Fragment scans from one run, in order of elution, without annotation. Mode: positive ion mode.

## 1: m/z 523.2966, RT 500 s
133.0631 138
175.1103 128
253.1194 47
267.1741 86
277.1558 48
295.1656 181
313.1766 999
314.1824 203
331.1889 68
523.3019 518

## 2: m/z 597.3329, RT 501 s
107.0478 404
149.0941 305
247.1460 156
265.1552 389
275.1392 163
283.1671 179
293.1514 689
311.1610 999
312.1645 194
329.1726 181

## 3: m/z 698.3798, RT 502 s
88.0764 999
89.0800 79
107.0476 64
149.0945 79
283.1669 53
293.1505 161
311.1632 604
312.1641 107
385.1884 42
698.3811 108

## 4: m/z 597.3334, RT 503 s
107.0484 424
149.0943 268
247.1458 183
265.1559 386
275.1422 179
283.1672 208
293.1506 679
311.1614 999
312.1631 198
329.1725 176

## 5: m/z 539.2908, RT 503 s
107.0489 72
149.0949 47
251.1405 79
267.1712 108
277.1569 67
295.1673 239
296.1713 64
313.1774 999
314.1804 216
539.2987 232

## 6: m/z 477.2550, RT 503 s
107.0483 383
149.0948 617
265.1563 153
267.1705 334
283.1685 189
293.1497 362
295.1660 802
311.1618 796
313.1768 999
477.2546 159

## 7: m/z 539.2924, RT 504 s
107.0485 64
149.0948 59
251.1411 78
267.1718 96
277.1569 61
295.1673 263
313.1777 999
314.1803 226
355.1866 54
539.2983 237

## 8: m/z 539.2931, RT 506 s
107.0482 56
149.0949 50
251.1409 72
267.1721 86
277.1562 55
295.1670 222
296.1694 50
313.1785 999
314.1810 202
539.2979 213

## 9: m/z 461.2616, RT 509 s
107.0486 862
108.0514 67
121.1001 74
149.0950 999
150.0981 122
295.1666 50
313.1772 22
461.2659 169

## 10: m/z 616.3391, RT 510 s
149.0946 82
151.1105 168
247.1462 110
265.1563 241
275.1408 121
283.1667 150
293.1513 461
294.1546 95
311.1622 999
312.1651 229

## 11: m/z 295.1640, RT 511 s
199.1086 58
211.1084 93
225.1249 125
239.1044 58
249.1611 93
253.1191 103
267.1725 372
268.1745 74
277.1576 160
295.1668 999

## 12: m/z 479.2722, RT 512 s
107.0484 218
149.0943 279
255.1352 179
267.1717 328
277.1565 151
285.1823 160
295.1671 977
296.1696 205
313.1775 999
314.1804 222

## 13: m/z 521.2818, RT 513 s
107.0485 824
149.0948 999
171.1156 128
251.1407 131
267.1724 665
268.1755 143
295.1672 655
296.1711 140
313.1772 263
461.2637 213

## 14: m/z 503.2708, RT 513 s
107.0481 780
149.0941 999
249.1607 125
277.1560 491
295.1653 204
321.1425 85
347.1604 144
443.2530 495
444.2629 145
503.2766 223

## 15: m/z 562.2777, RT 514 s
313.1773 61
314.1807 82
315.1823 93
316.1870 67
335.1597 621
336.1628 128
395.1803 999
396.1819 247
501.2574 177
562.2834 685

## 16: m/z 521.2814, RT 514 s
107.0483 819
149.0947 999
171.1155 127
267.1721 692
268.1747 130
277.1576 151
295.1673 718
296.1697 152
313.1778 282
461.2667 276

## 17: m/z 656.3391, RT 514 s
107.0487 280
149.0958 235
265.1562 358
275.1416 224
283.1672 203
293.1513 999
294.1557 186
311.1615 859
353.1723 539
371.1815 157

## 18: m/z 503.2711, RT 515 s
107.0485 840
121.1010 88
149.0946 999
150.0980 82
249.1601 85
277.1556 376
295.1655 215
347.1632 180
443.2555 380
503.2740 221

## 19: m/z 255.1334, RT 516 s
159.0758 62
195.1168 74
199.1044 49
209.1311 172
213.0926 55
213.1262 223
219.1144 57
227.1411 232
237.1240 448
255.1349 999

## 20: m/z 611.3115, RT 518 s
107.0473 199
149.0937 275
247.1468 125
265.1566 230
275.1391 91
283.1677 156
293.1508 431
311.1619 999
312.1657 112
329.1738 94

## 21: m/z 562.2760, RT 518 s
201.0508 40
307.1669 45
315.1830 39
335.1595 554
336.1616 116
395.1806 999
396.1818 217
501.2598 115
502.2615 66
562.2815 541

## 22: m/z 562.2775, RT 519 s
201.0512 35
307.1624 53
335.1599 537
336.1620 128
395.1796 999
396.1813 255
397.1886 38
501.2575 152
502.2631 37
562.2828 525

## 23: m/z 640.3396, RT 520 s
102.0906 137
107.0490 85
133.0635 249
175.1107 272
265.1555 231
275.1408 94
283.1661 145
293.1503 453
311.1620 999
312.1655 185

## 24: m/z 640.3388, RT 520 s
102.0901 90
133.0640 226
175.1102 317
265.1566 201
275.1426 100
283.1671 131
293.1520 380
294.1547 77
311.1621 999
312.1660 251

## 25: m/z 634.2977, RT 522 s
151.1107 84
293.1505 203
311.1620 502
333.1439 114
393.1642 279
407.1797 451
408.1834 100
467.2016 999
468.2050 326
634.3050 445

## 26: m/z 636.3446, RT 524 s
151.1107 145
247.1455 119
265.1565 283
275.1400 121
283.1669 152
293.1501 402
311.1622 999
312.1649 207
329.1725 170
433.1967 130

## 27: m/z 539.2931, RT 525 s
107.0484 57
149.0944 102
251.1408 69
267.1725 92
277.1573 61
295.1673 259
296.1700 54
313.1783 999
314.1811 227
539.2985 263

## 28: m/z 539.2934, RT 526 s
149.0949 102
251.1413 62
267.1715 90
277.1567 62
295.1673 239
296.1711 51
313.1786 999
314.1815 223
355.1884 51
539.2989 250

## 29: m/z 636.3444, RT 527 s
151.1104 156
265.1564 258
275.1408 126
283.1667 168
293.1512 474
294.1540 105
311.1621 999
312.1650 235
329.1721 175
433.1979 147

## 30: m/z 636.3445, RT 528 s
151.1102 185
247.1466 118
265.1562 252
275.1414 123
283.1667 174
293.1513 445
311.1621 999
312.1649 219
329.1720 189
433.1984 148

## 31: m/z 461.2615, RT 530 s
107.0484 360
108.0514 29
149.0949 999
150.0984 112
295.1664 25
461.2665 101

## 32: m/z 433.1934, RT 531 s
105.0321 131
119.0844 75
233.1309 59
247.1459 58
265.1544 113
275.1393 83
293.1508 166
311.1614 505
312.1674 155
433.1983 999

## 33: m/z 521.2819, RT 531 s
107.0484 310
149.0947 999
150.0984 97
267.1721 349
277.1555 74
295.1666 332
296.1697 74
313.1782 161
443.2571 65
461.2657 157

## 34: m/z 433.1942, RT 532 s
105.0335 98
233.1319 50
247.1453 70
265.1591 117
275.1398 62
283.1659 58
293.1499 208
311.1623 557
312.1646 115
433.1981 999

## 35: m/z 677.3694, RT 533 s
151.1100 105
265.1592 328
283.1651 156
293.1515 999
294.1530 138
311.1597 797
312.1674 167
371.1813 121
493.2215 251
677.3714 283

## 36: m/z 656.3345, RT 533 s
107.0483 360
149.0934 576
247.1450 187
265.1571 406
275.1367 181
283.1641 200
293.1508 999
294.1556 253
311.1614 651
353.1714 572

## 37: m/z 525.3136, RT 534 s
107.0484 110
177.1264 220
251.1414 115
267.1721 161
277.1562 90
295.1660 381
296.1703 104
313.1777 999
314.1794 178
525.3186 890

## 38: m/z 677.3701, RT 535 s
105.0325 129
247.1487 111
265.1545 333
283.1665 205
293.1509 734
294.1562 144
311.1600 999
312.1619 147
371.1796 112
493.2176 221

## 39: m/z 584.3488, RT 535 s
177.1255 190
225.1254 144
227.1039 160
267.1718 607
268.1748 132
277.1562 196
295.1673 958
296.1694 246
313.1775 999
314.1806 274

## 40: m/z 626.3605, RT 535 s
88.0758 999
89.0797 96
133.0644 51
175.1094 52
265.1558 48
293.1498 92
295.1660 102
311.1588 269
313.1762 607
314.1778 102

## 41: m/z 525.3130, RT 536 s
107.0481 96
177.1256 240
193.0854 85
251.1407 96
267.1727 172
295.1668 449
296.1702 90
313.1779 999
314.1813 220
525.3190 951

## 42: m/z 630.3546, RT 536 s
151.1098 201
247.1454 85
265.1560 228
275.1410 122
283.1670 125
293.1505 412
294.1545 91
311.1620 999
312.1649 226
385.1968 76

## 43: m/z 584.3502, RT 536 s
177.1252 206
225.1248 145
227.1046 179
267.1722 654
268.1749 142
277.1569 192
295.1666 999
296.1689 205
313.1772 822
314.1815 226

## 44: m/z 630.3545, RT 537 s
151.1102 206
247.1452 113
251.1408 76
265.1561 231
275.1407 120
283.1666 154
293.1515 447
294.1539 101
311.1624 999
312.1649 231

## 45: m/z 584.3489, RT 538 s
177.1258 221
225.1257 125
227.1050 161
267.1721 723
268.1745 115
277.1559 176
295.1666 999
296.1699 223
313.1774 741
314.1809 206

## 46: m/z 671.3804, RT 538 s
131.1677 128
133.0646 127
175.1053 126
195.1120 128
203.1489 130
227.1070 129
253.1193 131
283.1707 190
294.1532 234
671.3795 999

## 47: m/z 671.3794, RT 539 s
265.1562 247
275.1472 59
293.1539 239
295.1600 89
311.1618 341
312.1661 90
313.1730 60
371.1851 91
481.2106 66
671.3882 999

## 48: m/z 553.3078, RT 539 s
149.0940 47
151.1105 105
225.1255 42
267.1704 55
293.1511 101
295.1669 129
311.1628 108
313.1776 999
355.1865 38
539.2976 51

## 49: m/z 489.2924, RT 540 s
83.0857 25
107.0480 244
177.1257 999
178.1282 119
277.1550 21
295.1644 51
299.1498 27
313.1757 26
471.2849 43
489.2972 126

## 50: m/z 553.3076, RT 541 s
151.1108 348
265.1566 106
267.1717 103
293.1508 410
294.1527 106
295.1664 130
311.1617 371
313.1772 999
343.1877 103
385.1982 155

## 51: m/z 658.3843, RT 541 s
227.1044 151
265.1567 332
283.1669 205
293.1516 705
294.1529 140
311.1618 999
312.1656 197
353.1722 121
371.1823 136
473.2507 206

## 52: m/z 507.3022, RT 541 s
107.0482 225
177.1255 996
178.1311 184
267.1714 318
285.1810 218
295.1671 943
296.1704 239
313.1771 999
314.1817 198
507.3091 176

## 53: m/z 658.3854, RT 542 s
227.1043 126
265.1562 378
283.1666 168
293.1512 806
294.1545 136
311.1617 999
312.1655 186
353.1715 124
371.1822 153
473.2516 184

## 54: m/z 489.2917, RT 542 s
83.0855 27
107.0487 201
177.1259 999
178.1294 110
295.1686 87
471.2872 52
489.2943 110

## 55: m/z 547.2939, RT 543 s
137.1056 21
177.1267 23
291.2101 17
295.1664 30
335.1581 117
336.1764 26
353.1702 787
354.1722 180
355.1780 24
547.3000 999

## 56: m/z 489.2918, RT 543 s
83.0857 27
107.0488 191
177.1259 999
178.1288 91
295.1660 84
296.1681 26
471.2878 42
472.2904 21
489.2950 124

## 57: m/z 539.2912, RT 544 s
107.0500 47
149.0939 119
207.1126 43
267.1724 73
277.1567 39
279.1696 82
295.1681 186
313.1776 999
314.1797 207
539.2960 178

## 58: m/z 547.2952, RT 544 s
175.1294 32
177.1219 20
195.1496 19
295.1642 21
335.1589 70
353.1692 857
354.1733 159
355.1696 39
547.3008 999

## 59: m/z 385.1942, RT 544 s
145.1008 69
233.1353 109
237.1655 77
247.1432 67
265.1566 252
275.1412 168
293.1509 365
311.1622 999
312.1618 331
385.1984 124

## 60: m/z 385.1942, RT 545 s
233.1266 141
247.1495 121
251.1390 134
265.1618 133
275.1422 142
283.1724 150
293.1505 360
311.1614 999
312.1673 145
385.1947 186

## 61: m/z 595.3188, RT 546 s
107.0490 255
151.1101 800
177.1271 365
247.1457 314
265.1550 699
275.1373 284
283.1668 405
293.1518 817
311.1625 999
353.1727 866

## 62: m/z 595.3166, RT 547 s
151.1100 838
177.1275 398
237.1594 261
247.1463 266
265.1584 858
275.1426 298
283.1690 312
293.1510 999
311.1605 992
353.1721 971

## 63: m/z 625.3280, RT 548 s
107.0484 294
149.0948 182
237.1630 94
247.1456 126
265.1564 282
275.1409 122
283.1671 140
293.1513 464
311.1619 999
312.1643 218

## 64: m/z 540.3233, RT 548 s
107.0485 136
149.0946 121
197.0938 79
237.1258 188
251.1762 87
269.1876 137
279.1724 999
280.1749 195
297.1820 235
313.1791 77

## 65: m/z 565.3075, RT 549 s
107.0482 977
149.0947 648
227.1053 234
265.1565 476
293.1495 999
294.1556 244
295.1646 220
311.1602 849
312.1638 221
313.1780 320

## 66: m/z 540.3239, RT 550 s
107.0486 151
149.0946 123
209.1303 71
237.1257 196
251.1762 109
269.1878 163
279.1721 999
280.1752 215
297.1834 258
523.3016 79

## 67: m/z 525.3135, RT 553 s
107.0482 90
177.1256 179
251.1402 74
267.1724 155
277.1568 82
295.1674 366
296.1696 82
313.1782 999
314.1810 238
525.3190 765

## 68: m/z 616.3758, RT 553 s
151.1104 215
247.1458 116
265.1562 250
275.1404 132
283.1671 168
293.1509 491
311.1626 999
312.1643 216
329.1721 172
413.2291 130

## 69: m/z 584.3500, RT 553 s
177.1255 269
225.1260 156
227.1046 209
239.1781 128
267.1729 762
268.1759 161
277.1574 200
295.1668 999
296.1692 238
313.1788 492

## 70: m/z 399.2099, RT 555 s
233.1295 105
237.1603 103
247.1482 132
251.1407 127
265.1552 178
275.1411 174
283.1680 143
293.1508 380
311.1608 999
312.1645 234

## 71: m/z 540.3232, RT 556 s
107.0481 112
149.0945 113
237.1254 204
251.1766 105
269.1878 146
279.1725 999
280.1751 232
295.1665 149
297.1826 231
313.1776 498

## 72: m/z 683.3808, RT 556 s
109.0260 29
117.0692 39
229.0989 41
237.1773 29
253.1182 29
293.1529 85
311.1646 266
355.1743 52
381.2106 40
683.3880 999

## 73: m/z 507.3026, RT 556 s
107.0480 303
177.1260 962
178.1285 131
267.1712 282
277.1550 143
285.1816 163
295.1666 999
296.1712 193
313.1778 841
314.1805 194

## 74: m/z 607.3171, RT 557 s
107.0482 999
149.0948 433
247.1473 228
265.1567 598
275.1404 161
283.1669 154
293.1516 578
311.1596 184
353.1724 549
354.1745 173

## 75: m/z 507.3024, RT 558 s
107.0481 275
177.1257 999
255.1352 170
267.1717 290
277.1559 174
285.1831 167
295.1670 994
296.1711 208
313.1778 876
314.1812 175

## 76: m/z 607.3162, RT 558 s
107.0487 999
149.0940 473
237.1589 186
247.1481 179
265.1546 570
283.1665 186
293.1501 752
294.1540 133
311.1646 209
353.1711 610

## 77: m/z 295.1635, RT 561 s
173.0940 64
199.1112 58
211.1117 80
225.1260 111
249.1621 81
253.1202 88
267.1714 370
268.1708 71
277.1558 162
295.1671 999

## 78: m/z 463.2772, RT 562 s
81.0341 38
95.0486 67
133.0993 32
151.1106 999
152.1137 121
295.1662 56
313.1782 21
463.2811 110

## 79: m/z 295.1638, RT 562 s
199.1107 60
211.1094 89
225.1263 111
239.1038 63
249.1615 101
253.1196 103
267.1720 341
268.1776 56
277.1568 127
295.1664 999

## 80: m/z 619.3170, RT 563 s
151.1093 232
247.1447 150
265.1565 293
275.1413 153
283.1680 213
293.1513 511
311.1616 999
312.1643 227
329.1715 159
433.1979 184

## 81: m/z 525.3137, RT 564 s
151.1104 472
177.1250 142
251.1406 162
267.1724 430
268.1765 125
277.1559 129
295.1676 522
313.1774 999
314.1814 203
525.3191 644

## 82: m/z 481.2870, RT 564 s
151.1100 319
255.1364 177
267.1718 365
277.1552 183
285.1821 185
295.1672 999
296.1698 234
313.1773 930
314.1807 185
463.2821 137

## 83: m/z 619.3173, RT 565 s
151.1103 200
247.1455 124
265.1546 241
275.1416 131
283.1652 172
293.1520 493
311.1622 999
312.1649 182
329.1714 162
433.1967 169

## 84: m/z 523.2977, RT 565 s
151.1107 999
249.1605 115
251.1416 179
267.1719 766
268.1784 135
277.1559 152
295.1674 749
296.1691 127
313.1775 617
463.2816 131

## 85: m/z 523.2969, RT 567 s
151.1110 999
152.1137 112
249.1615 132
251.1407 160
267.1725 654
268.1763 141
277.1552 169
295.1671 638
313.1766 412
463.2817 120

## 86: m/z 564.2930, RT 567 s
307.1674 54
313.1761 107
314.1811 52
315.1835 54
335.1593 538
336.1620 121
395.1808 999
396.1842 238
503.2745 154
564.2980 588

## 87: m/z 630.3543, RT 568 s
88.0759 198
151.1105 231
247.1465 107
265.1565 210
275.1403 118
283.1672 132
293.1515 449
294.1550 96
311.1621 999
312.1656 235

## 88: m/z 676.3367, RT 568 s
107.0469 87
149.0952 219
265.1572 201
275.1422 112
283.1671 158
293.1501 604
294.1537 146
311.1615 999
312.1651 159
509.2093 134

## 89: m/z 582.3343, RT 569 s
211.1087 33
225.1258 34
253.1222 36
267.1722 106
277.1556 55
285.1833 37
295.1666 256
296.1690 57
313.1777 999
314.1816 215

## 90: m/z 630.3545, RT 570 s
151.1102 214
161.0950 63
247.1455 98
265.1560 223
275.1411 106
283.1674 125
293.1514 410
294.1550 87
311.1624 999
312.1647 228

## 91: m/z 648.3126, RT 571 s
333.1447 199
393.1644 896
394.1687 284
421.1968 398
422.1984 113
453.1857 906
454.1903 229
481.2184 818
482.2234 251
648.3211 999

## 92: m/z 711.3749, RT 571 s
88.0761 999
149.0955 68
177.1265 72
265.1561 68
293.1513 199
294.1527 69
311.1606 723
312.1629 77
371.1854 68
711.3765 56

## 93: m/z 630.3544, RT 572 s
151.1100 198
247.1466 92
251.1401 64
265.1565 210
275.1411 108
283.1671 121
293.1516 410
294.1542 86
311.1626 999
312.1652 226

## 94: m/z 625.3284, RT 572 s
107.0485 275
149.0950 192
177.1256 196
247.1459 147
265.1567 325
275.1422 144
283.1673 183
293.1510 523
311.1624 999
312.1640 180

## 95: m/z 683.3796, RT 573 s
175.1095 343
265.1546 249
275.1389 270
293.1509 773
311.1574 698
353.1707 624
393.1679 373
515.1963 274
681.2999 366
683.3886 999

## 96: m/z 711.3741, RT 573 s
88.0757 999
89.0786 105
149.0946 106
177.1228 92
265.1542 118
275.1437 71
293.1510 272
311.1613 675
312.1674 110
353.1688 76

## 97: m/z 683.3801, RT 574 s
265.1592 277
283.1667 209
293.1509 719
294.1582 146
311.1607 576
312.1670 154
353.1733 252
515.2107 229
681.3021 235
683.3860 999

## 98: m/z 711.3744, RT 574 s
88.0753 999
107.0497 81
149.0954 75
177.1258 72
265.1543 69
283.1683 78
293.1512 230
311.1631 550
312.1667 111
565.3154 56

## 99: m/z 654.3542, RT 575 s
107.0481 111
133.0643 92
149.0949 140
175.1106 132
265.1554 189
275.1414 129
283.1660 122
293.1509 411
311.1620 999
312.1649 205

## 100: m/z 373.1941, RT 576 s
123.0433 84
133.1025 84
199.1071 109
217.1195 304
267.1714 129
295.1665 336
296.1702 120
313.1771 999
314.1794 195
355.1882 96

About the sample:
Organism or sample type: Euphorbia lathyris
Instrument: Maxis II q-TOF
Preparation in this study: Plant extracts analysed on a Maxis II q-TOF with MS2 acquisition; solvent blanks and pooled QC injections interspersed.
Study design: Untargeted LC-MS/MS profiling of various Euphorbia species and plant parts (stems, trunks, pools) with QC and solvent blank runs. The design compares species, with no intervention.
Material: stem
Project: Various plant parts
